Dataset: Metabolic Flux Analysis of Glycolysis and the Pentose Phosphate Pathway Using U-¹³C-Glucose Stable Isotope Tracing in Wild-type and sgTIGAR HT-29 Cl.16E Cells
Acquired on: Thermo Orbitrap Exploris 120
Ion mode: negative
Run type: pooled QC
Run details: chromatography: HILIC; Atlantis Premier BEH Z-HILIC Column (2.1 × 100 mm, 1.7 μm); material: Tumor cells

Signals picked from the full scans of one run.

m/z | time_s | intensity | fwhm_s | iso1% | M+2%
168.0431 | 281 | 5.7e5 | 3 | - | -
114.0197 | 281 | 5.2e5 | 3 | - | -
299.1015 | 281 | 5.1e5 | 3 | - | -
93.0458 | 281 | 4.9e5 | 4 | - | -
428.2150 | 281 | 4.3e5 | 4 | 35 | -
234.9989 | 281 | 4.2e5 | 4 | - | -
784.1494 | 281 | 3.8e5 | 3 | 38 | -
257.0431 | 281 | 3.6e5 | 3 | - | -
819.2286 | 281 | 3.6e5 | 3 | 46 | -
830.3225 | 281 | 3.4e5 | 2 | - | -
129.0193 | 281 | 3.0e5 | 5 | - | -
912.3247 | 281 | 3.0e5 | 3 | 38 | -
595.2020 | 281 | 2.8e5 | 3 | - | -
197.0221 | 281 | 2.5e5 | 3 | - | -
574.1049 | 281 | 2.3e5 | 3 | - | -
147.0299 | 281 | 2.2e5 | 5 | - | -
356.9945 | 281 | 2.1e5 | 4 | - | -
317.0019 | 281 | 2.0e5 | 4 | - | -
738.1108 | 281 | 2.0e5 | 3 | - | -
95.0251 | 281 | 2.0e5 | 3 | - | -
251.0971 | 281 | 1.9e5 | 3 | - | -
994.3265 | 281 | 1.7e5 | 2 | - | -
428.1093 | 281 | 1.7e5 | 3 | - | -
759.2071 | 281 | 1.6e5 | 3 | - | -
1007.1934 | 281 | 1.5e5 | 2 | - | -
460.1676 | 281 | 1.5e5 | 3 | - | -
532.0942 | 281 | 1.2e5 | 2 | - | -
272.0863 | 282 | 7.4e5 | 3 | - | -
228.0641 | 282 | 6.4e5 | 3 | - | -
78.9591 | 282 | 5.1e5 | 4 | - | -
216.0237 | 282 | 4.7e5 | 4 | - | -
201.0710 | 282 | 4.2e5 | 5 | - | -
253.0094 | 282 | 3.1e5 | 3 | - | -
388.1490 | 282 | 2.6e5 | 2 | - | -
425.5801 | 282 | 2.5e5 | 4 | - | -
84.0455 | 282 | 2.3e5 | 3 | - | -
203.0817 | 282 | 2.2e5 | 4 | - | -
185.0220 | 282 | 1.8e5 | 3 | - | -
78.9577 | 282 | 1.4e5 | 3 | - | -
213.0493 | 282 | 1.3e5 | 3 | - | -
122.0722 | 282 | 1.2e5 | 2 | - | -
184.0590 | 282 | 3.8e5 | 3 | - | -
553.1304 | 282 | 2.0e5 | 3 | - | -
253.1445 | 282 | 1.8e5 | 5 | - | -
408.1623 | 282 | 1.6e5 | 3 | - | -
293.1761 | 282 | 1.5e5 | 4 | - | -
156.9908 | 282 | 1.5e5 | 18 | - | -
473.1626 | 282 | 1.4e5 | 3 | - | -
291.0633 | 282 | 1.3e5 | 2 | - | -
209.1546 | 282 | 3.6e5 | 6 | 18 | -
322.0756 | 282 | 2.3e5 | 3 | - | -
525.1443 | 282 | 1.7e5 | 3 | - | -
298.0310 | 282 | 1.5e5 | 3 | - | -
262.0543 | 282 | 1.3e5 | 3 | - | -
72.0091 | 283 | 1.2e6 | 3 | - | -
84.9907 | 283 | 5.0e5 | 3 | - | -
144.0278 | 283 | 4.5e5 | 4 | - | -
80.0016 | 283 | 2.7e5 | 3 | - | -
144.0315 | 283 | 2.4e5 | 5 | - | -
850.1647 | 283 | 2.2e5 | 3 | 45 | -
526.0294 | 283 | 2.0e5 | 3 | - | -
607.1475 | 283 | 2.0e5 | 3 | - | -
122.0723 | 283 | 1.9e5 | 4 | - | -
133.0268 | 283 | 1.9e5 | 6 | - | -
232.0567 | 283 | 1.9e5 | 2 | - | -
487.1785 | 283 | 1.7e5 | 2 | - | -
444.0264 | 283 | 1.6e5 | 2 | - | -
201.0492 | 283 | 1.6e5 | 3 | - | -
203.0740 | 283 | 1.6e5 | 4 | - | -
280.0202 | 283 | 1.5e5 | 3 | - | -
247.0339 | 283 | 1.5e5 | 3 | - | -
689.1504 | 283 | 1.4e5 | 1 | - | -
98.0224 | 283 | 1.4e5 | 5 | - | -
653.0540 | 283 | 1.2e5 | 2 | - | -
93.0207 | 283 | 1.2e6 | 2 | - | -
350.0444 | 283 | 4.4e5 | 5 | - | -
96.0203 | 283 | 2.9e5 | 2 | - | -
160.0376 | 283 | 2.7e5 | 6 | - | -
118.0160 | 283 | 2.4e5 | 5 | - | -
435.5699 | 283 | 2.1e5 | 6 | - | -
571.0516 | 283 | 1.6e5 | 2 | - | -
109.0156 | 283 | 1.5e5 | 2 | - | -
608.0324 | 283 | 1.4e5 | 4 | - | -
496.1783 | 283 | 1.3e5 | 3 | - | -
377.0855 | 284 | 3.5e5 | 7 | 17 | 31
559.0723 | 284 | 3.4e5 | 3 | - | -
268.0415 | 284 | 3.3e5 | 5 | - | -
477.0691 | 284 | 3.1e5 | 4 | - | -
341.1089 | 284 | 2.8e5 | 4 | 27 | -
395.0659 | 284 | 2.4e5 | 3 | - | -
161.9939 | 284 | 2.3e5 | 5 | - | -
290.0233 | 284 | 1.8e5 | 4 | - | -
522.0903 | 284 | 1.7e5 | 2 | - | -
313.0629 | 284 | 1.3e5 | 3 | - | -
604.0936 | 284 | 1.2e5 | 2 | - | -
404.1045 | 284 | 9.3e5 | 7 | - | -
520.1883 | 284 | 8.8e5 | 3 | 21 | -
432.0478 | 285 | 4.4e5 | 5 | 14 | -
194.9059 | 285 | 3.1e5 | 3 | - | -
596.0539 | 285 | 2.7e5 | 4 | - | -
372.0263 | 285 | 1.3e5 | 5 | - | -
723.0778 | 285 | 1.3e5 | 3 | - | -
536.0329 | 285 | 1.2e5 | 5 | - | -
415.1456 | 285 | 9.2e5 | 4 | 21 | -
514.0510 | 285 | 3.5e5 | 5 | 16 | -
475.1669 | 285 | 3.3e5 | 3 | 18 | -
451.1224 | 285 | 2.5e5 | 3 | - | -
678.0565 | 285 | 1.5e5 | 4 | - | -
620.0146 | 285 | 1.5e5 | 7 | - | -
497.1487 | 285 | 1.2e5 | 3 | - | -
478.1414 | 286 | 1.2e6 | 3 | 18 | -
702.0178 | 286 | 2.1e5 | 5 | - | -
405.1079 | 286 | 1.4e5 | 6 | - | -
390.1018 | 286 | 3.0e5 | 3 | - | -
169.0118 | 286 | 2.8e5 | 3 | - | -
393.0763 | 286 | 1.9e5 | 3 | - | -
126.9051 | 286 | 1.4e5 | 4 | - | -
330.0805 | 286 | 1.3e5 | 3 | - | -
160.0615 | 287 | 6.1e5 | 3 | - | -
284.0987 | 287 | 4.4e5 | 3 | - | -
112.9856 | 287 | 3.9e5 | 27 | - | -
170.0458 | 287 | 3.3e5 | 3 | - | -
119.0349 | 287 | 2.8e5 | 3 | - | -
220.0827 | 287 | 2.7e5 | 3 | - | -
164.0387 | 287 | 1.5e5 | 3 | - | -
203.0869 | 287 | 8.5e5 | 3 | - | -
117.0193 | 287 | 7.9e5 | 3 | - | -
89.0244 | 287 | 7.0e5 | 2 | - | -
85.0295 | 287 | 6.0e5 | 3 | - | -
469.0292 | 287 | 5.8e5 | 21 | 19 | -
367.1051 | 287 | 5.2e5 | 3 | 20 | -
101.0244 | 287 | 5.2e5 | 3 | - | -
290.0881 | 287 | 4.2e5 | 3 | 20 | -
73.0295 | 287 | 2.8e5 | 24 | - | -
71.0138 | 287 | 2.7e5 | 3 | - | -
129.0194 | 287 | 2.4e5 | 3 | - | -
97.0295 | 287 | 2.2e5 | 3 | - | -
193.0354 | 287 | 2.0e5 | 3 | - | -
147.0300 | 287 | 1.8e5 | 4 | - | -
222.0619 | 287 | 1.7e5 | 2 | - | -
836.9769 | 287 | 1.7e5 | 3 | - | -
408.1624 | 287 | 1.6e5 | 2 | - | -
83.0139 | 287 | 1.6e5 | 3 | - | -
754.9754 | 287 | 1.6e5 | 18 | - | -
366.1090 | 287 | 1.6e5 | 3 | - | -
844.9641 | 287 | 1.3e5 | 3 | - | -
203.0742 | 287 | 1.3e5 | 3 | - | -
80.9168 | 287 | 1.2e5 | 4 | - | -
359.1195 | 288 | 9.3e5 | 3 | 18 | -
387.0260 | 288 | 9.2e5 | 22 | 16 | -
177.0405 | 288 | 7.9e5 | 3 | - | -
159.0299 | 288 | 6.7e5 | 3 | 8 | -
125.0245 | 288 | 5.6e5 | 2 | - | -
99.0088 | 288 | 5.6e5 | 3 | - | -
633.0354 | 288 | 3.2e5 | 20 | - | -
590.9674 | 288 | 2.3e5 | 19 | - | -
72.9931 | 288 | 2.2e5 | 5 | - | -
103.0037 | 288 | 1.9e5 | 3 | - | -
124.0074 | 288 | 1.8e5 | 3 | - | -
242.0517 | 288 | 1.6e5 | 3 | - | -
113.0245 | 288 | 1.5e5 | 3 | - | -
680.9572 | 288 | 1.5e5 | 5 | - | -
93.0207 | 288 | 1.0e6 | 3 | - | -
738.9998 | 288 | 4.2e5 | 12 | 26 | -
145.0268 | 288 | 3.4e5 | 3 | - | -
492.9904 | 288 | 3.3e5 | 19 | - | -
427.0185 | 288 | 2.5e5 | 20 | - | -
160.0375 | 288 | 2.4e5 | 3 | - | -
135.0424 | 288 | 2.2e5 | 2 | - | -
80.0016 | 288 | 2.2e5 | 4 | - | -
146.0346 | 288 | 2.1e5 | 3 | - | -
821.0029 | 288 | 1.8e5 | 15 | 35 | -
614.9857 | 288 | 1.8e5 | 19 | - | -
696.9892 | 288 | 1.7e5 | 7 | 31 | -
250.9760 | 288 | 1.6e5 | 4 | - | -
445.1312 | 288 | 1.6e5 | 3 | - | -
762.9613 | 288 | 1.5e5 | 5 | - | -
144.0315 | 288 | 1.4e5 | 3 | - | -
121.0156 | 288 | 1.4e5 | 4 | - | -
532.9828 | 288 | 1.3e5 | 18 | - | -
778.9920 | 288 | 1.2e5 | 6 | - | -
673.2309 | 288 | 1.2e5 | 4 | - | -
551.0323 | 289 | 4.8e5 | 20 | - | -
656.9966 | 289 | 4.5e5 | 19 | 19 | -
574.9935 | 289 | 4.4e5 | 19 | - | -
567.0060 | 289 | 1.2e5 | 20 | - | -
278.9812 | 289 | 3.3e5 | 3 | 14 | -
261.0286 | 290 | 4.8e5 | 4 | 7 | -
116.0717 | 290 | 4.7e5 | 2 | 8 | -
241.0119 | 291 | 2.4e5 | 3 | - | -
236.9528 | 291 | 1.5e5 | 17 | - | -
362.1068 | 291 | 1.7e5 | 3 | - | -
365.0813 | 291 | 1.4e5 | 2 | - | -
117.9287 | 292 | 1.9e5 | 19 | - | -
89.0244 | 293 | 4.4e5 | 5 | - | -
114.0561 | 293 | 3.3e5 | 7 | - | -
131.0350 | 293 | 1.3e5 | 4 | - | -
88.0404 | 293 | 7.8e5 | 6 | - | -
417.5713 | 294 | 8.4e5 | 5 | 34 | -
345.0155 | 294 | 3.0e5 | 20 | - | -
